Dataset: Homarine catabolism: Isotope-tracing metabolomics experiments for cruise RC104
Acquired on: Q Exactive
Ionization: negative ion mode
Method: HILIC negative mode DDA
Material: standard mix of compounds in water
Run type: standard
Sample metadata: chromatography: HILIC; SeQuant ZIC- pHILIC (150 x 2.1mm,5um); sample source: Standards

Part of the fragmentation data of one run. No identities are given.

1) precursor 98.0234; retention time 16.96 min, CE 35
ProductMz	98.024	80.024	66.009	70.029
Abundance	1.00	0.04	0.03	0.02

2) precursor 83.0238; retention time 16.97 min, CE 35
ProductMz	83.024	65.013
Abundance	1.00	0.01

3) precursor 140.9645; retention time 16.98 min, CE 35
ProductMz	74.993	63.961	140.965
Abundance	1.00	0.05	0.03

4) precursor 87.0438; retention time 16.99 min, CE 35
ProductMz	87.044	64.882	63.091	73.057
Abundance	1.00	0.04	0.04	0.04

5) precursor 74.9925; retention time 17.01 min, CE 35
ProductMz	74.993	59.966
Abundance	1.00	0.01

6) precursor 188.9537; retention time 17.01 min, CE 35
ProductMz	148.961	74.993	188.954	174.940	106.040	132.983	90.970	147.067	148.051	162.066	149.962	65.013	120.056	56.995
Abundance	1.00	0.19	0.12	0.11	0.07	0.07	0.06	0.05	0.03	0.03	0.03	0.02	0.02	0.02

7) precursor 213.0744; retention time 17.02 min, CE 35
ProductMz	213.078	64.969	149.116	63.961	147.100	142.004	141.001	93.053	92.049	136.043	157.015	65.968	148.112	137.046
Abundance	1.00	0.21	0.12	0.10	0.07	0.05	0.04	0.04	0.03	0.03	0.03	0.02	0.01	0.01

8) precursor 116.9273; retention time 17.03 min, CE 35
ProductMz	116.927	99.925	73.028	90.009	94.992	59.013	99.008	76.990
Abundance	1.00	0.18	0.07	0.06	0.01	0.01	0.01	0.01

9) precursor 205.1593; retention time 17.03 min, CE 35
ProductMz	205.159	74.993	76.990	56.995	148.961	164.939
Abundance	1.00	0.02	0.01	0.01	0.01	0.01

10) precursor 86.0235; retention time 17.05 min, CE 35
ProductMz	86.024	63.127	84.081	51.265
Abundance	1.00	0.07	0.06	0.06

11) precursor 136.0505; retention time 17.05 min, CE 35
ProductMz	136.051	96.032	118.040	67.029	109.040	65.013	95.024	106.040	94.040	63.961	78.870	74.888	53.080	112.944
Abundance	1.00	0.35	0.31	0.30	0.26	0.26	0.24	0.24	0.17	0.13	0.11	0.11	0.10	0.10

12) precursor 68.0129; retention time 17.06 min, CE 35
ProductMz	68.013	50.002	65.997
Abundance	1.00	0.36	0.03

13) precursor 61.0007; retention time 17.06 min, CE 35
ProductMz	60.992
Abundance	1.00

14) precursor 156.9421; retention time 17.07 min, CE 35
ProductMz	90.970	93.053	130.040	74.993	156.943	92.049	115.029	65.013	133.984
Abundance	1.00	0.23	0.11	0.10	0.06	0.04	0.04	0.03	0.02

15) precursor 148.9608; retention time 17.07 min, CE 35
ProductMz	148.961	74.993	106.040	75.993
Abundance	1.00	0.54	0.03	0.01

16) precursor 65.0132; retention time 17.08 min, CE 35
ProductMz	65.013	64.005	64.969
Abundance	1.00	0.02	0.01

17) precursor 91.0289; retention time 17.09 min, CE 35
ProductMz	91.029	74.990	50.002	64.018	59.966
Abundance	1.00	0.46	0.18	0.06	0.04

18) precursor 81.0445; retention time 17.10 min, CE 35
ProductMz	81.045	65.013	64.018	77.876
Abundance	1.00	0.15	0.05	0.01

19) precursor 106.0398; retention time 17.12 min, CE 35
ProductMz	106.040	65.013	64.018	102.922	87.924	79.029	102.026
Abundance	1.00	0.15	0.10	0.01	0.01	0.01	0.01

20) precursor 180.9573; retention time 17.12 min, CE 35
ProductMz	74.993	140.965	158.975	180.957
Abundance	1.00	0.43	0.14	0.04

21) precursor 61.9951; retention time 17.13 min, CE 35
ProductMz	61.987	61.995	60.992
Abundance	1.00	0.33	0.01

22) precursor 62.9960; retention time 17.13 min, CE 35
ProductMz	62.996	60.992
Abundance	1.00	0.01

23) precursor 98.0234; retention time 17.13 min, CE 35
ProductMz	98.024	70.029	66.009
Abundance	1.00	0.04	0.02

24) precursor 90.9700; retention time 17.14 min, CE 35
ProductMz	90.970	74.990	50.002	59.966	64.018	68.892
Abundance	1.00	0.09	0.06	0.01	0.01	0.01

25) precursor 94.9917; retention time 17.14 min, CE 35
ProductMz	94.992	76.969	58.971
Abundance	1.00	0.43	0.02

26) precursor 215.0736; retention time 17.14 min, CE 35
ProductMz	215.074	148.961	66.965	149.115	65.957	174.940	147.100	192.951	144.008	188.954	74.993	144.000	93.053	142.996
Abundance	1.00	0.33	0.20	0.12	0.11	0.09	0.08	0.07	0.05	0.04	0.04	0.04	0.03	0.03

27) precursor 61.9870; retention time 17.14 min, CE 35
ProductMz	61.987	61.995	60.992
Abundance	1.00	0.34	0.01

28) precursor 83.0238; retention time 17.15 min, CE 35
ProductMz	83.024	65.013
Abundance	1.00	0.01

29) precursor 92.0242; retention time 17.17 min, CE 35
ProductMz	65.013	92.024	50.002
Abundance	1.00	0.73	0.09

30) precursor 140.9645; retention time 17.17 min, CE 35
ProductMz	74.993	63.961
Abundance	1.00	0.04

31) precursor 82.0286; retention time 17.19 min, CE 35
ProductMz	82.029	65.997	64.018	66.008	55.018
Abundance	1.00	0.09	0.06	0.06	0.01

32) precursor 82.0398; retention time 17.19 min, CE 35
ProductMz	82.040	65.997	64.018	66.009	55.018
Abundance	1.00	0.13	0.11	0.11	0.02

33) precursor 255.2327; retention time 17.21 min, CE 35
ProductMz	255.233	216.765	148.961	74.993	241.923	241.911	214.933	172.976	236.909	174.940	188.954	241.935	242.922	132.983
Abundance	1.00	0.04	0.03	0.02	0.02	0.02	0.01	0.01	0.01	0.01	0.01	0.01	0.01	0.01

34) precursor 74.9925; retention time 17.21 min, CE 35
ProductMz	74.993	59.966
Abundance	1.00	0.01

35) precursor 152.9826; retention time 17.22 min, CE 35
ProductMz	152.983	74.993	94.992	134.972	134.960	82.029	78.958
Abundance	1.00	0.02	0.01	0.01	0.01	0.01	0.01

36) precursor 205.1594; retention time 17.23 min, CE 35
ProductMz	205.159	74.993	148.961	76.990	56.995	189.129	136.051	65.013
Abundance	1.00	0.02	0.01	0.01	0.01	0.01	0.01	0.01

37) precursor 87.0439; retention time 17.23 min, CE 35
ProductMz	87.044	73.535	71.536	66.626	78.100	61.569	78.296	56.300
Abundance	1.00	0.05	0.05	0.04	0.04	0.04	0.04	0.04

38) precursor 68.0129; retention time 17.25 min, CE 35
ProductMz	68.013	50.002	65.997
Abundance	1.00	0.41	0.03

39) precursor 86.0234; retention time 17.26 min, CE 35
ProductMz	86.024	60.807	75.212	74.714	71.554	81.523	53.389	63.189	58.924	59.885
Abundance	1.00	0.07	0.07	0.07	0.07	0.06	0.06	0.06	0.06	0.05

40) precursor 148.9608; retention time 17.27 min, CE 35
ProductMz	148.961	74.993	106.040	75.993	65.013
Abundance	1.00	0.57	0.04	0.02	0.01

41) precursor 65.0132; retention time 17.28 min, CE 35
ProductMz	65.013	64.006	64.969
Abundance	1.00	0.02	0.01

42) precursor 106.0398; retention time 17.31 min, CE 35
ProductMz	106.040	65.013	64.018	102.922	59.995
Abundance	1.00	0.18	0.11	0.01	0.01

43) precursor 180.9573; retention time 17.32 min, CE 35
ProductMz	74.993	140.965	158.975	180.957
Abundance	1.00	0.42	0.16	0.04

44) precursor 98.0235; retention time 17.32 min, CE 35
ProductMz	98.024	70.029	68.555	54.786	65.829	74.773	77.114	54.219	65.849	70.209	60.715	81.659
Abundance	1.00	0.03	0.03	0.03	0.03	0.03	0.02	0.02	0.02	0.02	0.02	0.02

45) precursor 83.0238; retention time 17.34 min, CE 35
ProductMz	83.024	65.013	68.000	65.997	56.000
Abundance	1.00	0.02	0.01	0.01	0.01

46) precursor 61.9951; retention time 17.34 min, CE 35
ProductMz	61.987	61.995	60.992
Abundance	1.00	0.36	0.01

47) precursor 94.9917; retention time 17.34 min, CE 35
ProductMz	94.992	76.969	58.971
Abundance	1.00	0.44	0.03

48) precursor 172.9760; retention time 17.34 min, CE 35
ProductMz	154.959	132.983	172.976	74.993	90.970	132.056	94.979	146.035	65.013	91.029
Abundance	1.00	0.55	0.50	0.26	0.16	0.05	0.03	0.03	0.03	0.02

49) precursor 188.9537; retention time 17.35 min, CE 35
ProductMz	148.961	74.993	174.941	188.954	132.984	90.970	106.040	147.067	162.066	65.013	148.051	149.962	105.045	82.040
Abundance	1.00	0.21	0.10	0.09	0.08	0.06	0.04	0.04	0.04	0.03	0.03	0.02	0.02	0.02

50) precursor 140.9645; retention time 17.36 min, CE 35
ProductMz	74.993	63.961
Abundance	1.00	0.05

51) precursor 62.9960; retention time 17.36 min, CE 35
ProductMz	62.996	60.992
Abundance	1.00	0.01

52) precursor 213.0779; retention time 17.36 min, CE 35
ProductMz	213.078	64.969	149.116	63.961	147.100	142.004	141.001	93.053	136.043	92.049	157.015	137.046	65.968	156.012
Abundance	1.00	0.20	0.12	0.10	0.07	0.05	0.04	0.04	0.03	0.03	0.02	0.02	0.02	0.01

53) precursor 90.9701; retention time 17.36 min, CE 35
ProductMz	90.970	74.990	50.002	64.018	75.961	60.935
Abundance	1.00	0.08	0.06	0.01	0.01	0.01

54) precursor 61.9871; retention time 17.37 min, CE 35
ProductMz	61.987	61.995	60.992
Abundance	1.00	0.35	0.01

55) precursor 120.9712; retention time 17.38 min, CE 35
ProductMz	94.992	120.971
Abundance	1.00	0.31

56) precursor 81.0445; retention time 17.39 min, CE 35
ProductMz	81.045	65.013	64.018	78.958
Abundance	1.00	0.17	0.05	0.01

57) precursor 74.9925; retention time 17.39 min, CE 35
ProductMz	74.993	59.966
Abundance	1.00	0.01

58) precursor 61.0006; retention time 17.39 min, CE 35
ProductMz	60.992
Abundance	1.00

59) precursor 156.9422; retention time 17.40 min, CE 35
ProductMz	90.970	93.053	130.040	74.993	115.029	92.049	65.013	156.943	133.984	91.029	89.013	79.980
Abundance	1.00	0.21	0.14	0.10	0.05	0.05	0.04	0.04	0.02	0.02	0.02	0.02

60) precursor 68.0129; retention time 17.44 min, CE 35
ProductMz	68.013	50.002	65.997
Abundance	1.00	0.37	0.03

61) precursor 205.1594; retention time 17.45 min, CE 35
ProductMz	205.159	74.993	189.128	76.990	56.995	148.961	120.055	178.062
Abundance	1.00	0.02	0.01	0.01	0.01	0.01	0.01	0.01

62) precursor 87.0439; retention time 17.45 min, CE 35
ProductMz	87.044	71.548	60.740	69.232	78.847	71.518	85.485
Abundance	1.00	0.05	0.04	0.04	0.04	0.03	0.03

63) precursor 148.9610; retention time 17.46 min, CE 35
ProductMz	148.961	74.993	106.040	75.993
Abundance	1.00	0.56	0.02	0.02

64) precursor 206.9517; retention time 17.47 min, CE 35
ProductMz	206.952	132.983	74.993	126.904	168.961	140.965	188.941
Abundance	1.00	0.07	0.02	0.01	0.01	0.01	0.01

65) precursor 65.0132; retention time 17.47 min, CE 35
ProductMz	65.013	64.006	64.969
Abundance	1.00	0.02	0.01

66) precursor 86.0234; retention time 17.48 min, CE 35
ProductMz	86.024	71.675	57.153	54.835	53.116
Abundance	1.00	0.07	0.06	0.06	0.06

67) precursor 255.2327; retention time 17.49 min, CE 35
ProductMz	255.233	74.993	172.976	241.923	214.933	148.961	236.909	188.954	192.951	94.992	241.910	228.934	174.941	144.948
Abundance	1.00	0.02	0.02	0.02	0.02	0.02	0.01	0.01	0.01	0.01	0.01	0.01	0.01	0.01

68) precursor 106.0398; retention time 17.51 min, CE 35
ProductMz	106.040	65.013	64.018	79.029	77.002
Abundance	1.00	0.16	0.11	0.01	0.01

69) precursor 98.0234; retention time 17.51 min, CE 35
ProductMz	98.024	66.009	70.029	76.084
Abundance	1.00	0.05	0.03	0.02

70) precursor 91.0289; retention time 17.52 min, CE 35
ProductMz	91.029	74.990	50.002	64.018	59.966
Abundance	1.00	0.34	0.23	0.06	0.03

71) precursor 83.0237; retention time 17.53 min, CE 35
ProductMz	83.024	65.013	68.000	65.997	56.000
Abundance	1.00	0.01	0.01	0.01	0.01

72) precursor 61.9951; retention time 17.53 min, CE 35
ProductMz	61.987	61.995	60.992
Abundance	1.00	0.36	0.01

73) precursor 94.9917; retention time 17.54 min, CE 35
ProductMz	94.992	76.969	58.971
Abundance	1.00	0.42	0.02

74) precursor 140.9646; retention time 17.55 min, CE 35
ProductMz	74.993	63.961	75.993
Abundance	1.00	0.05	0.02

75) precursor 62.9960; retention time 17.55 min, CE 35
ProductMz	62.996	60.992
Abundance	1.00	0.01

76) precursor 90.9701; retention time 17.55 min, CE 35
ProductMz	90.970	74.990	50.002	65.013	74.955
Abundance	1.00	0.09	0.07	0.01	0.01

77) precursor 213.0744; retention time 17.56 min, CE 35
ProductMz	213.078	64.969	149.116	63.961	147.100	142.004	93.053	141.001	92.049	136.043	157.015	137.046	65.968	156.012
Abundance	1.00	0.21	0.12	0.10	0.07	0.05	0.04	0.03	0.03	0.02	0.02	0.02	0.02	0.02

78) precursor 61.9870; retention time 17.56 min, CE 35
ProductMz	61.987	61.995	60.992
Abundance	1.00	0.37	0.01

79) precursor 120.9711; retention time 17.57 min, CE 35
ProductMz	94.992	120.971	93.033
Abundance	1.00	0.29	0.03

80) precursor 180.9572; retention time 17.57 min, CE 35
ProductMz	74.993	140.965	158.975	180.958
Abundance	1.00	0.48	0.17	0.04

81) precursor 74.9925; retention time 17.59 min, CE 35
ProductMz	74.993	59.966
Abundance	1.00	0.01

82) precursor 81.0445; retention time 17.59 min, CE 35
ProductMz	81.045	65.013	64.018	52.905	51.928
Abundance	1.00	0.18	0.04	0.01	0.01

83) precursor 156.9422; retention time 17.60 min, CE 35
ProductMz	90.970	93.053	130.040	74.993	115.029	92.049	65.013	156.943	89.013	78.972
Abundance	1.00	0.24	0.15	0.09	0.05	0.05	0.05	0.04	0.02	0.02

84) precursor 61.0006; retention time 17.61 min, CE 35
ProductMz	60.992
Abundance	1.00

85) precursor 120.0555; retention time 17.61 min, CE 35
ProductMz	120.056	94.992	65.013	79.029	61.987	65.997	93.008	105.032	93.984	74.951	93.033	58.971	102.922
Abundance	1.00	0.47	0.06	0.04	0.02	0.02	0.02	0.02	0.02	0.01	0.01	0.01	0.01

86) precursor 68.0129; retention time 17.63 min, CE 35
ProductMz	68.013	50.002	65.997
Abundance	1.00	0.37	0.03

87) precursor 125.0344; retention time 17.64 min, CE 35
ProductMz	125.034	67.029	65.997
Abundance	1.00	0.85	0.40

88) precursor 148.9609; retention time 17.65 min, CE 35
ProductMz	148.961	74.993	106.040	75.993	65.997
Abundance	1.00	0.56	0.04	0.01	0.01

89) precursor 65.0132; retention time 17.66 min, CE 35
ProductMz	65.013	64.006
Abundance	1.00	0.02

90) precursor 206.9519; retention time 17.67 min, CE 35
ProductMz	206.952	132.983	74.993	126.904	140.965	148.961	188.942
Abundance	1.00	0.08	0.03	0.01	0.01	0.01	0.01

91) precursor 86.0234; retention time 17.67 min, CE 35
ProductMz	86.024	74.826	54.954
Abundance	1.00	0.08	0.06
